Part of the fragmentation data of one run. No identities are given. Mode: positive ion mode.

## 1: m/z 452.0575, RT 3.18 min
<pre>
m/z 234.0208 intensidad 42
m/z 275.0472 intensidad 12
m/z 297.9826 intensidad 93
m/z 298.9845 intensidad 5
m/z 315.9941 intensidad 5
m/z 334.0044 intensidad 47
m/z 334.7183 intensidad 4
m/z 339.0104 intensidad 13
m/z 352.0167 intensidad 5
m/z 357.0202 intensidad 17
m/z 380.0315 intensidad 4
m/z 388.0141 intensidad 61
m/z 389.0153 intensidad 6
m/z 406.0269 intensidad 52
m/z 411.0309 intensidad 100
m/z 412.0342 intensidad 14
m/z 429.0384 intensidad 4
m/z 452.0566 intensidad 14
</pre>

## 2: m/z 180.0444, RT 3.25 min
<pre>
m/z 56.9653 intensidad 100
m/z 74.0967 intensidad 2
m/z 97.9914 intensidad 64
m/z 98.9843 intensidad 43
m/z 99.0917 intensidad 3
m/z 105.0336 intensidad 50
m/z 106.0367 intensidad 3
m/z 113.9638 intensidad 3
m/z 116.0019 intensidad 21
m/z 116.9720 intensidad 8
m/z 120.0151 intensidad 3
m/z 120.0443 intensidad 8
m/z 128.9508 intensidad 6
m/z 139.0180 intensidad 31
m/z 139.9892 intensidad 4
m/z 140.0682 intensidad 38
m/z 146.9611 intensidad 2
m/z 169.9780 intensidad 3
</pre>

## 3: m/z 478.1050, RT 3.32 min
<pre>
m/z 437.0790 intensidad 100
m/z 438.0823 intensidad 18
m/z 478.1045 intensidad 12
</pre>

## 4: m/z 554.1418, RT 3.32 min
<pre>
m/z 431.0598 intensidad 6
m/z 449.0722 intensidad 22
m/z 450.0780 intensidad 3
m/z 467.0831 intensidad 100
m/z 468.0856 intensidad 20
m/z 472.0894 intensidad 18
m/z 473.0913 intensidad 4
m/z 485.0964 intensidad 7
m/z 490.0990 intensidad 50
m/z 491.1021 intensidad 12
m/z 513.1151 intensidad 24
m/z 514.1198 intensidad 6
</pre>

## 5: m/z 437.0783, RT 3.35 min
<pre>
m/z 64.9779 intensidad 2
m/z 67.8953 intensidad 2
m/z 83.0604 intensidad 5
m/z 91.9266 intensidad 3
m/z 105.0336 intensidad 49
m/z 106.0370 intensidad 10
m/z 204.1384 intensidad 17
m/z 205.1426 intensidad 3
m/z 268.1002 intensidad 100
m/z 269.1034 intensidad 43
m/z 270.0961 intensidad 95
m/z 271.1006 intensidad 14
m/z 353.9070 intensidad 3
m/z 354.9778 intensidad 3
m/z 355.0825 intensidad 3
m/z 384.1910 intensidad 3
m/z 395.1125 intensidad 18
</pre>

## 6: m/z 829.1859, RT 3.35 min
<pre>
m/z 437.0786 intensidad 100
m/z 438.0796 intensidad 16
m/z 478.1033 intensidad 12
</pre>

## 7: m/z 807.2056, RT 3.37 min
<pre>
m/z 67.0710 intensidad 4
m/z 91.9262 intensidad 4
m/z 415.0972 intensidad 100
m/z 416.0994 intensidad 26
m/z 456.1236 intensidad 16
m/z 577.6884 intensidad 5
m/z 592.4709 intensidad 5
</pre>

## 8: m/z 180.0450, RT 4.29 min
<pre>
m/z 56.9653 intensidad 100
m/z 97.9915 intensidad 51
m/z 98.9614 intensidad 2
m/z 98.9843 intensidad 75
m/z 99.0917 intensidad 9
m/z 105.0337 intensidad 66
m/z 106.0370 intensidad 3
m/z 113.9638 intensidad 3
m/z 116.0023 intensidad 19
m/z 116.9722 intensidad 24
m/z 120.0149 intensidad 7
m/z 120.0444 intensidad 4
m/z 128.9508 intensidad 3
m/z 138.0639 intensidad 3
m/z 139.0179 intensidad 33
m/z 139.9881 intensidad 37
m/z 140.0110 intensidad 2
m/z 140.0682 intensidad 41
</pre>

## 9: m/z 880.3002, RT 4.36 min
<pre>
m/z 308.0922 intensidad 100
m/z 309.0952 intensidad 33
m/z 310.0900 intensidad 14
m/z 326.1022 intensidad 4
m/z 349.1196 intensidad 37
m/z 350.1226 intensidad 14
m/z 351.1181 intensidad 4
</pre>

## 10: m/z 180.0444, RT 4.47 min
<pre>
m/z 56.9653 intensidad 100
m/z 97.9913 intensidad 62
m/z 98.9617 intensidad 3
m/z 98.9841 intensidad 74
m/z 99.0914 intensidad 7
m/z 105.0335 intensidad 72
m/z 106.0365 intensidad 3
m/z 116.0018 intensidad 17
m/z 116.9720 intensidad 35
m/z 120.0147 intensidad 3
m/z 120.0443 intensidad 4
m/z 128.9504 intensidad 3
m/z 139.0178 intensidad 31
m/z 139.9880 intensidad 47
m/z 140.0105 intensidad 3
m/z 140.0683 intensidad 42
m/z 154.9905 intensidad 3
m/z 169.9776 intensidad 4
</pre>

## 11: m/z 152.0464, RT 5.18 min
<pre>
m/z 87.0041 intensidad 2
m/z 88.0043 intensidad 5
m/z 89.0021 intensidad 3
m/z 97.0096 intensidad 3
m/z 110.0201 intensidad 27
m/z 111.0202 intensidad 100
m/z 112.0178 intensidad 44
m/z 113.9636 intensidad 2
m/z 115.9640 intensidad 3
m/z 120.0255 intensidad 3
m/z 132.0352 intensidad 5
m/z 139.9878 intensidad 2
</pre>

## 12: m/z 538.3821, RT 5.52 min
<pre>
m/z 82.0575 intensidad 7
m/z 104.1068 intensidad 81
m/z 115.8758 intensidad 6
m/z 128.8242 intensidad 6
m/z 184.0734 intensidad 100
m/z 185.0767 intensidad 7
m/z 219.7629 intensidad 8
m/z 296.0675 intensidad 8
m/z 425.9237 intensidad 9
m/z 538.3877 intensidad 12
</pre>

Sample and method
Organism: Rattus norvegicus
Acquired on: Q Exactive
Preparation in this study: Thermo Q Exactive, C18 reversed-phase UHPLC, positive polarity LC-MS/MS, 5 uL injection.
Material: plasma
Method: C18 RP-UHPLC, Q Exactive, positive mode
Repository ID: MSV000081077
